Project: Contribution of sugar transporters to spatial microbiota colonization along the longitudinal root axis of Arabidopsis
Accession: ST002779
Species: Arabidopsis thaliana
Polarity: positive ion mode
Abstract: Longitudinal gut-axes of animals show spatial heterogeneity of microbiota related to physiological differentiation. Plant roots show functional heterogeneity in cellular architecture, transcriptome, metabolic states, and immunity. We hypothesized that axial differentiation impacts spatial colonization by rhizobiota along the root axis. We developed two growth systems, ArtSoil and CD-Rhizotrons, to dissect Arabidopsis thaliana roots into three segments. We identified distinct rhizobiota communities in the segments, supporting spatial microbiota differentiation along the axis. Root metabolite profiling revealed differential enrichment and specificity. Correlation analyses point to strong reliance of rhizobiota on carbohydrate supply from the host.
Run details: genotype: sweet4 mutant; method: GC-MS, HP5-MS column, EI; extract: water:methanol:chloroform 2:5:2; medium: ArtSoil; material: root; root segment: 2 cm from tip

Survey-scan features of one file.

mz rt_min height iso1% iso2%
188.1 14.60 3.0e5 - -
187.1 14.60 2.3e5 - -
243.1 14.60 1.8e5 24 29
189.1 14.60 1.7e5 - -
100.0 14.60 1.4e5 - -
261.1 14.60 1.1e5 31 17
146.1 14.60 7.6e4 - -
190.1 14.60 4.6e4 - -
130.0 14.60 4.4e4 - -
131.0 14.60 4.2e4 - -
174.0 14.60 3.9e4 - -
133.0 14.60 3.7e4 - -
72.1 14.60 3.4e4 - -
204.1 14.60 3.1e4 - -
116.0 14.60 2.7e4 - -
99.0 14.60 2.5e4 - -
132.0 14.60 2.5e4 - -
101.0 14.60 2.3e4 - -
159.0 14.60 2.1e4 - -
259.1 14.60 2.1e4 - -
246.1 14.60 2.0e4 - -
203.1 14.60 1.9e4 - -
158.0 14.60 1.8e4 - -
331.2 14.60 8.7e5 31 16
431.2 14.60 2.6e5 38 22
446.2 14.60 2.4e5 39 20
201.1 14.60 1.2e5 - -
316.1 14.60 1.0e5 - -
357.1 14.60 8.2e4 36 20
171.1 14.60 7.4e4 - -
173.1 14.60 6.7e4 - -
356.2 14.60 6.6e4 - -
330.1 14.60 5.9e4 - -
258.1 14.60 4.4e4 - -
172.1 14.60 4.0e4 - -
317.1 14.60 3.7e4 - -
202.1 14.60 3.5e4 - -
191.1 14.60 2.1e4 20 -
242.1 14.60 1.9e4 - -
217.1 14.61 1.5e5 21 -
307.1 14.61 1.1e5 31 14
103.1 14.61 9.7e4 11 6
277.1 14.61 2.2e4 31 15
518.3 14.64 7.3e4 51 -
428.2 14.64 4.8e4 44 26
520.3 14.64 2.2e4 32 9
191.1 14.68 3.3e5 18 9
218.1 14.68 4.4e4 - -
103.0 14.68 3.2e4 10 -
117.0 14.68 2.6e4 13 14
305.1 14.68 2.0e4 - -
204.1 14.68 7.4e5 20 9
217.1 14.68 1.5e5 - -
129.0 14.68 4.8e4 - -
231.1 14.68 2.2e4 24 27
219.1 14.68 2.1e4 22 -
203.1 14.68 2.0e4 - -
73.1 14.75 1.4e6 9 9
103.1 14.75 3.4e5 10 17
117.0 14.75 2.3e5 10 9
89.0 14.75 7.4e4 10 7
244.1 14.75 3.4e4 - -
100.1 14.75 3.4e4 - -
114.0 14.75 2.3e4 - -
186.1 14.75 2.0e4 - -
243.1 14.75 1.9e4 - -
319.2 14.75 3.1e6 31 15
205.1 14.75 2.0e6 20 10
147.1 14.75 1.2e6 16 10
160.1 14.75 1.0e6 17 5
217.1 14.75 8.5e5 22 10
157.1 14.75 3.1e5 19 10
129.1 14.75 2.7e5 - -
229.1 14.75 2.7e5 28 -
204.1 14.75 2.0e5 - -
189.1 14.75 2.0e5 - -
133.0 14.75 1.8e5 14 8
307.1 14.75 1.2e5 28 14
291.1 14.75 1.2e5 31 21
191.1 14.75 1.1e5 19 9
231.1 14.75 1.1e5 - -
305.1 14.75 9.8e4 - -
364.2 14.75 9.4e4 - -
277.1 14.75 9.4e4 - -
274.1 14.75 7.4e4 - -
262.1 14.75 7.3e4 24 11
131.0 14.75 6.6e4 - -
216.1 14.75 6.2e4 - -
233.1 14.75 6.1e4 - -
130.1 14.75 5.7e4 - -
190.1 14.75 5.1e4 - -
163.0 14.75 5.0e4 17 10
201.1 14.75 4.9e4 - -
221.1 14.75 4.9e4 23 13
365.2 14.75 4.7e4 - -
234.1 14.75 4.1e4 27 9
306.1 14.75 4.0e4 - -
143.0 14.75 3.7e4 - -
300.1 14.75 3.6e4 28 -
232.1 14.75 3.6e4 - -
374.2 14.75 3.3e4 35 -
246.1 14.75 3.3e4 - -
278.1 14.75 3.3e4 - -
177.1 14.75 3.2e4 18 11
101.0 14.75 3.1e4 - -
203.1 14.75 2.9e4 - -
376.2 14.75 2.8e4 32 15
269.1 14.75 2.8e4 - -
275.1 14.75 2.6e4 - -
173.1 14.75 2.4e4 - -
210.1 14.75 2.3e4 20 12
343.1 14.75 2.3e4 - -
175.0 14.75 2.2e4 22 -
145.0 14.75 2.1e4 - -
102.1 14.75 2.1e4 - -
276.1 14.75 2.0e4 - -
366.2 14.75 1.9e4 35 9
466.3 14.75 1.9e4 41 23
172.1 14.75 1.9e4 - -
215.1 14.75 1.9e4 - -
73.1 14.91 3.3e5 9 -
217.1 14.91 1.5e5 23 11
103.1 14.91 1.2e5 11 9
129.0 14.91 6.0e4 - -
277.1 14.91 2.0e4 - -
319.2 14.91 5.5e5 30 15
205.1 14.91 3.9e5 20 10
147.1 14.91 3.2e5 16 9
160.1 14.91 1.7e5 19 6
157.1 14.91 6.6e4 16 11
133.0 14.91 5.2e4 16 9
229.1 14.91 4.9e4 - -
117.0 14.91 4.7e4 12 11
189.1 14.91 4.2e4 - -
204.1 14.91 4.1e4 - -
233.1 14.91 2.7e4 - -
307.2 14.91 2.4e4 33 18
89.0 14.91 2.2e4 11 -
191.1 14.91 2.0e4 20 10
291.1 14.91 2.0e4 30 23
319.2 15.02 7.9e4 30 16
205.1 15.02 5.1e4 21 -
217.1 15.02 4.1e4 26 12
374.1 15.07 3.9e4 31 16
332.1 15.10 1.6e5 33 16
73.1 15.10 1.2e5 11 -
205.1 15.10 4.9e4 18 18
117.0 15.10 3.4e4 11 9
217.1 15.17 2.1e4 23 16
190.1 15.33 2.2e4 - -
169.0 15.33 1.9e4 - -
204.1 15.34 1.4e6 20 9
191.1 15.34 7.0e5 18 9
73.1 15.34 4.2e5 9 -
147.1 15.34 3.2e5 16 11
217.1 15.34 3.2e5 26 13
189.1 15.34 7.9e4 - -
129.0 15.34 7.0e4 17 -
103.0 15.34 5.3e4 10 8
133.0 15.34 4.5e4 18 12
117.0 15.34 3.8e4 12 16
305.1 15.34 3.7e4 - -
231.1 15.34 3.5e4 24 30
203.1 15.34 3.2e4 - -
435.2 15.34 2.6e4 42 23
291.1 15.34 2.6e4 - -
243.1 15.34 2.5e4 - -
131.0 15.34 2.4e4 - -
319.1 15.34 2.3e4 32 21
361.2 15.34 2.2e4 35 18
345.1 15.34 2.2e4 33 -
293.2 15.44 4.5e4 25 8
73.1 15.55 1.1e5 - -
205.1 15.55 5.3e4 22 -
292.1 15.55 1.0e5 30 15
217.1 15.55 6.6e4 23 14
319.2 15.55 6.5e4 31 19
305.1 15.55 4.4e4 32 -
333.1 15.55 3.6e4 33 17
103.0 15.55 2.6e4 - -
75.0 15.63 2.0e5 8 7
97.1 15.63 2.2e4 - -
159.1 15.63 1.9e4 18 9
313.3 15.64 6.0e5 26 7
117.0 15.64 4.6e5 10 4
73.1 15.64 2.7e5 11 -
132.0 15.64 2.5e5 - -
129.0 15.64 1.9e5 14 -
145.1 15.64 1.6e5 14 -
131.0 15.64 7.7e4 - -
328.3 15.64 5.9e4 27 7
201.1 15.64 5.7e4 18 7
133.0 15.64 5.3e4 - -
69.1 15.64 3.4e4 - -
285.2 15.64 3.3e4 26 8
269.2 15.64 3.3e4 28 30
116.0 15.64 2.5e4 - -
83.1 15.64 2.2e4 - -
243.1 15.64 2.1e4 24 10
95.1 15.64 2.1e4 - -
